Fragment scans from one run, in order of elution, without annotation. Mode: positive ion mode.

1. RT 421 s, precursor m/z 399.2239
98.9811	36
104.1033	34
119.0763	35
121.0449	35
153.0511	40
159.0081	100
177.0119	33
184.0722	33
198.0484	35
213.0497	46
214.9357	33
240.0304	34
261.1556	35
264.2707	40
267.9739	35
311.2910	63
314.1750	40
323.0565	35
339.2167	40
341.2608	40
355.2086	33
356.3044	37

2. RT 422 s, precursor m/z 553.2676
95.0772	41
146.0877	36
158.9979	35
275.1968	30
336.8574	34
350.2763	39
369.3287	30
371.2659	35
392.9451	34
412.8225	35
413.3118	35
419.1893	30
432.0318	37
441.2065	42
484.4236	53
493.0465	36
509.0804	100
511.0961	35
511.1492	48
512.1014	38
550.4781	30
551.5149	30

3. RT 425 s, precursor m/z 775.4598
124.9948	5
128.0654	6
159.0037	13
184.0684	23
185.0686	8
241.8401	5
263.1904	8
264.2674	4
294.2796	4
312.7976	5
313.1751	5
335.9268	6
398.0887	6
399.2141	100
400.2160	42
401.2139	15
402.2076	6
442.2866	5
525.9525	4
572.5355	5
747.7327	5
772.0770	5

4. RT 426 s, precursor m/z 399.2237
111.9688	8
128.9788	8
144.9883	9
157.9950	27
159.0024	100
160.0030	16
186.9173	11
230.2469	9
261.1652	8
263.1948	8
304.2882	8
311.3074	10
312.1723	17
313.1763	14
314.1703	15
329.1497	9
331.2067	9
340.3682	8
352.9025	9
356.3756	10
380.1609	8
386.9341	8

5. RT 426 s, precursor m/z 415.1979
119.0744	55
120.0814	49
129.9886	52
134.0738	50
135.0732	37
135.1125	45
136.9224	57
162.9382	48
177.0017	42
193.1982	49
228.0243	48
230.9418	57
270.1178	48
282.9003	53
283.0543	49
295.1899	37
313.2020	100
331.0366	54
332.2096	58
333.2011	40
369.2307	52
392.8858	40

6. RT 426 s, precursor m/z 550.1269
119.0801	88
128.9495	27
172.8677	27
173.0717	75
217.1288	26
220.9301	24
236.9640	24
270.2787	52
271.2731	28
271.3061	25
297.1226	28
315.1878	31
342.8466	26
362.1868	24
401.2068	24
432.1433	27
453.4553	25
493.0659	33
495.0605	44
509.0911	100
548.4677	60
548.5239	25

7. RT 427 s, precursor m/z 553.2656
55.0417	72
97.9820	60
198.9650	65
220.1796	66
248.9678	84
251.7885	63
270.2715	71
313.1672	63
313.1918	72
317.2221	74
334.2297	68
352.2076	59
377.3822	72
395.9955	100
419.3032	63
438.9152	59
472.8284	63
491.4196	72
495.0561	62
545.2903	72
547.8298	90
550.4640	72

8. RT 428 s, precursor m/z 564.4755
69.1028	77
95.0772	54
104.0992	68
156.0712	78
184.0640	77
189.0943	57
231.9012	52
251.0125	63
270.2758	100
271.2766	62
288.0265	86
295.0891	89
322.2166	54
338.0963	53
340.8639	84
343.2077	54
349.1712	67
353.2464	62
442.1807	53
479.2179	68
507.2908	54
561.3418	54

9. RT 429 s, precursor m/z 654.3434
157.0946	31
169.9972	32
232.9995	29
280.1866	26
291.2094	26
322.2455	30
325.2489	34
327.2470	28
331.2066	35
340.2180	27
343.1786	27
453.3752	29
453.8159	28
471.2295	28
480.9795	42
537.5968	31
543.1966	52
545.2211	28
581.2456	57
601.2599	28
637.3035	100
638.3043	27

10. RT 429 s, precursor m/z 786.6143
152.1002	16
184.0680	100
185.0697	14
294.8604	15
337.2850	16
339.2866	21
353.2608	15
447.3419	16
455.2776	16
456.3072	16
459.2443	14
492.0598	19
525.3724	13
554.2753	13
566.0801	14
595.7793	13
603.5366	28
605.5479	35
606.5482	14
659.3137	15
711.5102	12
724.8445	20

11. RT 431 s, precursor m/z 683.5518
125.8372	19
217.1027	22
221.1315	29
262.9207	17
264.2644	21
282.2752	24
288.9155	23
296.2422	17
313.1112	20
326.1969	22
349.1195	23
353.2640	100
354.2643	52
355.1527	24
355.4114	19
366.8899	20
413.2717	26
463.2780	18
541.1501	22
553.2642	21
618.3517	19
620.3718	18

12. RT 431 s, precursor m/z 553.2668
118.9134	65
137.9861	87
220.9300	71
228.2316	96
232.9263	81
270.9391	80
272.2867	68
284.0827	70
312.1996	71
322.1666	78
370.3271	65
372.2708	100
389.1522	77
390.0161	78
419.1850	74
471.3629	80
480.9396	62
494.1091	71
502.3066	67
507.1876	61
513.2904	83
550.3192	77

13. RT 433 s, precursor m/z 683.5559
92.0748	23
245.1120	16
273.2989	15
288.9219	17
352.8912	15
353.2634	100
353.3136	17
354.2616	49
354.3033	19
354.9310	18
357.2249	18
394.2948	20
395.2158	19
399.2047	20
501.1880	15
550.3285	19
588.0583	17
598.8419	21
617.4854	16
641.0809	17
681.2183	23
681.3965	19

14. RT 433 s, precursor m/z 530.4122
113.0556	16
119.0771	17
128.9449	13
133.0598	18
168.9739	16
180.0400	12
184.2017	16
188.9957	19
213.1222	18
218.1355	14
228.2288	100
229.2293	14
278.8956	12
314.2031	18
326.1821	12
344.9939	14
370.8940	14
429.8921	12
478.2993	13
483.2199	18
484.8482	13
528.3322	12

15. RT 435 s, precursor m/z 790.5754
111.1073	17
124.9949	18
184.0693	100
185.0731	38
339.2833	30
350.2689	23
358.2900	23
399.2169	21
421.2775	18
454.8588	21
497.9644	22
524.3979	18
537.8225	18
603.5244	40
604.5342	38
605.5428	42
605.5944	25
606.5685	47
667.4908	20
693.0833	18
752.2115	18
777.1714	21

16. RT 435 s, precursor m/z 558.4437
141.0931	58
158.9703	44
216.9296	54
220.9315	47
225.1106	59
237.0621	48
243.0762	53
256.2595	100
257.2627	58
290.9208	43
339.1105	44
339.2218	49
389.8593	44
393.1660	51
405.3341	47
409.9172	43
426.3029	50
445.2107	44
451.9908	56
484.8967	46
555.2617	53
556.7462	47

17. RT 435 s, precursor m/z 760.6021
95.0792	21
184.0655	100
185.0750	15
204.0742	16
240.0274	21
267.1570	21
280.2663	18
304.1773	19
326.2758	23
339.2940	18
341.2866	17
344.1853	25
365.3060	24
366.1354	25
370.2010	24
389.2585	21
437.2047	21
558.5032	21
582.4227	18
608.7319	16
619.6085	16
758.5599	16

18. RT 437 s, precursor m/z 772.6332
73.0816	7
101.0505	8
177.1076	9
184.0683	100
185.0691	11
194.0648	12
264.2674	9
345.2453	9
356.2705	7
401.0076	7
404.2252	7
417.2322	8
435.3214	7
437.1871	7
442.9341	10
478.9698	9
507.4073	8
554.2421	7
605.4719	7
702.3162	8
733.5310	7
769.6628	7

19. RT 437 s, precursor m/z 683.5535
107.9609	41
127.0630	43
152.8640	45
222.0166	37
235.1512	37
265.1121	35
295.1983	42
308.8759	33
327.9415	33
336.9338	42
343.8750	36
353.2660	100
354.2633	89
359.0659	37
410.1707	35
414.2787	43
415.9041	44
421.2363	46
442.9129	34
472.2789	39
529.4347	39
583.2339	44

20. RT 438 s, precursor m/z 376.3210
97.8875	76
137.1296	44
143.1494	54
188.9136	40
220.9329	100
233.1480	57
282.8868	62
298.7055	63
305.8414	44
313.2057	79
316.1916	68
336.1856	60
336.9448	46
337.2013	73
357.2962	57
365.1384	75
369.0914	57
373.6769	89
374.1694	52
374.3002	87
374.3589	81
374.7661	38

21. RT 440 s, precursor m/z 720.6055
171.1169	13
184.0677	100
185.0699	21
249.1091	10
311.1425	12
313.2622	12
384.8549	9
387.0907	11
393.2171	9
403.2298	10
437.1954	11
516.3557	11
518.3422	10
537.2135	13
542.4925	14
593.0818	10
647.4185	10
659.3026	13
718.4572	11
718.5532	11
720.5948	13
720.6090	18

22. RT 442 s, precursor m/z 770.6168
78.0222	23
81.9222	21
105.0963	15
174.1676	20
184.0702	100
184.0938	27
185.0672	15
226.9441	18
310.9987	17
312.0205	18
343.2041	16
423.1784	20
437.1869	28
441.2232	20
441.2962	43
450.9212	17
499.3505	15
506.3637	16
710.5229	19
711.5256	15
728.0775	17
766.3606	15

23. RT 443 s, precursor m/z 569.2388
79.9230	68
133.0988	100
187.0670	61
242.1063	86
265.2127	70
270.2702	80
278.8891	76
281.0963	71
298.2999	70
300.9105	71
313.0722	74
347.7155	97
389.2388	65
403.2299	73
409.8729	71
413.9349	71
416.1804	62
426.8164	83
506.3503	77
549.3677	68
560.8235	86
565.1240	80

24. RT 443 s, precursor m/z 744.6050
146.9788	8
162.9636	6
173.0954	8
184.0682	100
185.0704	15
203.1600	7
306.2697	6
313.2095	7
369.2293	7
413.2632	10
414.2620	7
453.1673	6
467.2169	8
490.1416	6
521.2998	8
588.4446	8
591.9390	7
605.5436	7
620.2424	6
627.1339	10
642.3209	8
659.2946	9

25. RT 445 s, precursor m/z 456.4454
110.0632	52
198.0848	43
200.1976	100
200.9005	54
202.9417	38
222.0168	43
226.2523	40
256.2563	41
261.1459	38
262.9108	32
283.2606	76
295.1848	31
313.1989	51
313.2623	37
321.3174	32
323.8831	39
339.2240	48
367.1982	40
386.1206	38
388.2777	38
417.3064	48
431.8374	43

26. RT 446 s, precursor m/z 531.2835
119.0782	100
130.0408	24
133.0590	28
135.0732	30
152.0657	27
184.0667	46
205.0958	27
213.1107	30
249.1436	23
262.9204	26
263.1200	34
277.1839	30
318.8649	23
320.1594	23
332.2105	24
333.0559	36
369.2292	26
390.9402	33
411.8044	32
447.2747	25
461.2200	28
520.2238	23

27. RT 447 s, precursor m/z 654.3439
155.0563	21
178.9951	20
184.0641	21
186.7759	23
222.1294	23
268.1172	24
272.1129	32
393.0814	21
431.2464	23
432.9792	21
471.2464	20
521.1817	21
523.9048	26
543.1890	57
553.2636	21
581.2445	65
582.2402	40
622.2805	25
637.3004	100
638.3036	47
639.3007	27
639.3645	25

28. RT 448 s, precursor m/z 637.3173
147.1066	5
184.0640	5
277.1805	5
282.2649	5
284.1230	6
309.2032	5
313.1795	6
337.0229	7
354.2642	7
393.0819	22
394.0934	7
412.0143	6
469.1156	10
508.3712	5
525.1758	38
526.1801	10
527.1850	6
553.3196	5
572.2308	5
581.2391	100
582.2437	39
583.2598	6

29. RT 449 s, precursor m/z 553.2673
142.0471	75
173.0927	76
237.0926	71
241.0980	78
249.0650	94
286.1118	79
292.0925	78
337.2042	76
338.2060	60
339.2129	90
352.9024	73
354.2642	90
359.2470	83
417.3459	67
419.2013	92
421.2446	75
439.1652	75
471.2290	65
487.3177	100
519.3029	83
523.2684	89
536.1349	63

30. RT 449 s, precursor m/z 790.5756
111.0716	21
120.8938	20
177.1049	19
184.0701	79
184.1261	19
352.3250	20
353.2560	21
353.2779	22
355.2910	25
393.1974	19
437.1930	19
528.1584	22
580.5369	22
603.5371	72
604.5322	26
605.5432	100
606.5533	56
651.5303	21
668.4838	20
689.4057	20
725.5617	19
787.6014	26

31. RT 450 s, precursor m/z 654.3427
118.8397	31
221.9900	30
311.2687	29
313.1037	26
324.2805	27
337.0143	25
343.1939	43
373.6809	28
389.6940	28
394.2790	32
465.7600	34
515.6099	26
525.1717	38
526.1791	41
543.1850	46
581.2377	52
582.2433	36
598.2692	46
599.2510	41
600.2465	46
637.3045	100
638.3085	69

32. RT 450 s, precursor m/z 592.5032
177.1552	37
272.0537	48
285.3013	50
298.3040	100
299.3111	46
331.2211	52
335.2197	35
354.2716	53
415.2107	37
417.9029	40
418.4725	57
426.3272	50
428.8615	57
458.8686	42
505.4327	36
507.2503	45
523.2228	41
536.4251	41
554.3309	47
568.2922	43
589.3664	43
589.3936	39

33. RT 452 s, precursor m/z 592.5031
137.1250	31
222.1115	29
229.8063	44
255.9665	28
280.1552	36
298.3076	100
316.3119	33
321.2058	62
322.2630	27
337.0909	27
345.2082	34
437.1870	37
457.1825	29
458.1443	34
459.1541	40
460.8439	29
462.2758	27
506.4216	40
548.9105	31
554.4760	34
589.3906	28
590.3942	49

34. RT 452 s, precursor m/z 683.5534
184.0883	21
191.1214	15
304.0903	19
314.2101	16
320.8609	16
350.2947	14
353.2638	100
354.2655	25
354.9385	15
355.2722	15
358.1730	14
366.2913	14
381.2413	14
385.2296	19
413.2064	15
449.7430	17
490.3704	18
507.2278	15
595.2008	14
605.5499	15
639.7164	16
643.0822	19

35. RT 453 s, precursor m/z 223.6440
114.8525	75
130.9982	69
135.0339	95
165.1653	82
173.1110	29
179.0590	82
188.1078	96
195.0888	80
207.0264	76
213.1077	100
222.1353	36

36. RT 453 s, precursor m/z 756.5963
123.1134	16
126.0469	20
133.0804	16
135.1079	16
184.0688	100
264.2662	18
313.2686	18
335.3363	20
338.2792	18
354.2829	20
363.2856	18
365.3010	22
367.1447	20
374.4274	16
387.8386	19
410.2514	18
420.3753	17
424.2758	18
437.1953	17
441.3031	17
638.6803	18
663.4317	18

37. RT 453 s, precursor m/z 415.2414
91.8801	36
107.0779	28
109.1051	45
130.9954	34
176.9990	46
213.9741	31
261.1490	38
265.0959	35
285.1568	33
291.1276	31
295.1919	33
296.1871	30
313.2022	100
314.3336	29
331.2119	73
333.1466	31
349.2165	38
353.1678	40
361.2030	36
372.7661	35
387.2589	46
397.1642	36

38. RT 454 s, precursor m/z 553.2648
65.9732	63
102.9292	51
113.0556	63
117.9521	56
129.9772	51
185.0668	56
261.0204	56
262.9171	62
264.2576	62
300.2756	59
319.1917	63
325.2593	52
356.2290	70
365.2297	51
367.0456	54
369.3476	55
376.0113	63
385.2764	50
419.1867	100
420.1631	60
468.8178	69
494.3700	63

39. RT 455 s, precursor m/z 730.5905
184.0691	100
215.1369	15
227.0969	17
262.9139	15
309.2887	14
330.9677	14
337.2845	16
339.2850	44
365.2905	13
392.2860	24
399.2365	14
400.1633	17
400.2469	17
401.7249	15
417.7158	15
526.7556	14
527.4636	15
553.2727	16
554.2465	14
660.2885	15
687.3541	14
727.4760	15

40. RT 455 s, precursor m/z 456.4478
101.9424	21
108.9493	21
134.0116	20
156.9772	18
160.1137	21
174.1465	22
194.1229	23
200.1927	100
212.9538	24
218.2119	18
248.7825	28
272.1981	22
283.2587	47
284.2773	25
323.0134	22
332.2176	18
333.2448	20
360.3225	20
415.1985	21
417.3174	20
445.0761	22
456.4545	21

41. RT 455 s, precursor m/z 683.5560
148.9682	7
184.0722	7
209.0899	7
227.0701	8
231.2807	7
260.2049	7
262.1823	8
323.8868	7
324.3918	6
343.1858	8
351.1669	6
353.2632	100
354.2678	22
371.9487	6
379.0384	8
394.3070	8
399.2170	6
403.1342	7
450.3132	7
497.2545	7
582.2548	7
641.0866	14

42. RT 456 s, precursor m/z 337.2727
49.0593	34
123.1157	35
134.0555	27
149.1237	35
152.1026	30
181.1899	33
187.1405	35
191.0501	29
195.2363	5
201.0416	21
215.9549	37
224.1200	100
225.1226	29
242.2085	21
256.0336	27
256.2596	32
261.2457	29
294.2013	26
299.1875	23
318.2720	30
319.1920	18
322.2204	10

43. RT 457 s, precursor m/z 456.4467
107.1172	13
124.9794	13
130.1135	12
139.1315	13
155.0007	13
173.9014	14
185.0128	12
194.8001	11
200.1973	91
201.2052	16
218.2176	24
219.2037	12
250.0931	13
283.2596	100
284.2639	25
296.2867	13
305.1776	12
313.2027	16
325.2956	13
331.2127	12
354.2383	13
438.3614	14

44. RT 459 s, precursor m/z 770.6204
78.9777	15
115.0679	16
115.1320	14
184.0316	14
184.0677	100
185.0712	22
327.9308	13
330.0599	13
341.3011	14
417.9152	15
419.9431	18
437.1939	24
439.1486	13
441.2966	14
456.8126	13
484.2308	13
494.4056	16
505.5044	16
509.3766	15
537.2411	13
586.1542	15
766.6028	13

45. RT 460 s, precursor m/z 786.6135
124.9927	14
184.0677	100
185.0719	10
194.9918	9
195.1668	7
337.2740	14
339.2946	14
350.2728	7
353.2617	8
431.1765	9
446.3416	9
453.2778	10
505.8539	7
520.6281	7
526.3134	7
580.3075	7
599.8411	7
605.5482	18
606.5609	13
606.7704	10
643.5925	11
648.0368	7

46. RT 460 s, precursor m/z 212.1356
95.0773	37
98.9673	39
112.9835	28
113.9885	33
129.0219	38
130.9963	100
141.9287	27
149.0061	38
149.1262	37
158.0986	37
160.0585	36
199.1140	37
210.1269	41

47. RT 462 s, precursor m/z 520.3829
112.1037	27
114.0183	32
122.0518	28
147.1157	61
155.0044	30
187.9280	28
233.1392	29
251.7824	31
277.3001	26
296.1292	34
304.0803	26
332.3522	28
348.3591	96
349.3632	71
350.3622	30
366.3723	45
381.7781	34
403.2133	49
406.2481	33
435.6788	30
446.3388	100
447.3251	29

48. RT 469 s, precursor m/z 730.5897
107.9590	16
111.0360	18
161.1250	16
184.0676	100
188.1026	13
232.9782	14
279.2581	13
307.2897	14
311.1181	14
311.2726	14
339.2826	48
342.2871	15
410.9532	13
539.6375	13
543.2623	14
562.1249	18
589.5498	14
651.3887	13
659.3135	16
660.2861	24
669.5012	18
727.5758	14

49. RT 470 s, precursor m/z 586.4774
121.0231	23
256.2589	30
284.2905	100
293.1680	47
295.1885	25
300.2898	19
342.1364	20
346.1667	34
363.0396	21
371.1742	25
379.2710	22
389.2980	26
421.2574	27
426.3259	26
441.1902	27
445.1229	22
478.1389	27
500.1737	23
527.1993	20
527.3478	27
537.1310	20
584.2105	23

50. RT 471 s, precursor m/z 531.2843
107.0759	16
119.0797	100
133.0589	25
136.0786	16
146.1068	14
147.1065	16
198.9649	16
223.1237	15
229.1462	16
261.0268	16
295.2085	18
313.1974	28
337.1911	21
353.9870	17
380.9927	16
420.2202	18
435.7903	16
482.1533	18
482.3193	16
513.3444	17
528.4955	16
529.4896	15

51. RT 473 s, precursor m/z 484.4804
102.0811	33
171.1013	37
190.1134	35
200.1966	51
201.2048	38
205.1328	38
215.0727	35
228.2285	100
228.2557	33
233.1329	38
240.8818	32
247.2377	34
283.2568	32
284.2595	34
311.2879	71
319.2060	34
336.7915	32
341.3489	33
359.2433	37
360.2621	32
458.3659	34
465.2207	35

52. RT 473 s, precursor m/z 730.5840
97.0135	9
183.0855	14
184.0681	100
201.1177	10
265.2482	12
267.9901	10
270.1505	10
339.2878	25
340.2873	9
364.2571	11
366.3104	10
392.2848	12
393.3039	10
407.6564	11
467.3372	9
487.2167	12
540.3444	13
544.4976	14
545.5157	15
668.4912	14
683.5051	11
728.5659	11

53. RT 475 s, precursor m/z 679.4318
184.0710	40
188.0916	43
191.1380	48
215.1399	44
217.0380	42
226.9291	45
233.8140	48
325.1698	43
336.9377	44
339.2119	42
342.2465	45
367.1831	45
367.2708	42
407.4477	43
581.2721	42
582.2386	65
587.4268	44
637.1932	41
637.3004	100
638.3066	61
659.3072	65
677.2841	42

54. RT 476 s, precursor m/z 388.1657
105.0617	61
147.1145	46
149.0168	100
154.8037	50
164.9941	42
223.9270	42
245.0935	45
250.1716	51
271.1031	47
313.2107	54
323.2211	45
325.2523	58
341.2351	43
345.1641	47
345.9740	41
348.6882	69
356.1504	62
365.1311	64
368.7478	72
374.2505	64
374.8050	63
386.3318	59

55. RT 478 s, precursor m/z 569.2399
123.1068	54
183.0424	42
258.1005	47
277.1740	93
279.1880	100
280.1597	45
284.2807	40
299.6796	42
321.7383	40
327.1567	52
329.1680	67
330.1769	47
360.1791	60
379.0498	44
409.0234	43
417.3076	54
422.3234	45
425.7484	49
431.1596	40
442.9885	43
444.1702	48
525.3413	66

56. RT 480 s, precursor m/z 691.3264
76.0004	29
160.1089	28
160.1316	36
230.1839	28
245.0751	28
263.1467	37
272.9475	31
288.9123	27
334.1611	28
335.2152	100
342.2248	33
351.2977	32
372.7783	38
377.8428	33
381.2925	28
386.2853	29
509.4941	31
515.1230	32
551.4174	29
621.1354	34
624.3526	29
688.8898	29

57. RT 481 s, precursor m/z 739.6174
76.0593	4
112.9860	4
184.0672	26
186.0725	7
212.1680	4
300.2519	4
381.1330	4
381.1796	5
381.2959	100
382.0385	4
382.3008	19
383.3032	4
384.3012	4
385.2370	10
386.2264	4
402.1921	4
464.3447	4
697.4797	4
699.2042	4
721.4579	4
733.2676	5
736.5792	4

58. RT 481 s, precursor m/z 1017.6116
184.0669	7
204.0971	7
264.9246	7
366.1318	6
379.2748	8
381.2944	23
382.2719	10
382.3044	12
386.1873	7
486.5104	7
539.8271	6
608.3151	7
610.4269	6
629.8725	7
639.2996	6
644.7843	6
659.2859	100
660.2924	33
660.3535	10
661.2879	10
686.9117	8
753.5657	6

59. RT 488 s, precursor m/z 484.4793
63.0568	12
184.1965	12
200.1964	91
201.1978	49
223.1360	21
228.1959	13
228.2280	51
246.2357	13
255.2289	22
256.2555	15
265.0898	12
267.2874	12
283.2604	64
284.2618	32
297.7200	12
311.2888	100
312.2932	37
341.2473	14
386.3008	13
402.2440	16
439.2617	11
482.2589	13

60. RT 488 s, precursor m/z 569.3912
120.9640	18
139.1385	22
145.1347	18
238.8700	20
273.1216	21
277.1733	100
279.1894	64
280.1886	23
313.1744	34
324.2236	23
327.1540	36
327.1831	24
327.2974	18
328.1567	21
329.1710	51
330.1743	23
331.1837	17
381.2924	18
426.3114	20
490.3843	18
567.3635	25
569.3858	20

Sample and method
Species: Homo sapiens
MS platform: maXis
Clinical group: cystic fibrosis
Material: sputum
Extract: ethyl acetate then methanol
Dataset: Old Sputum Longitudinal
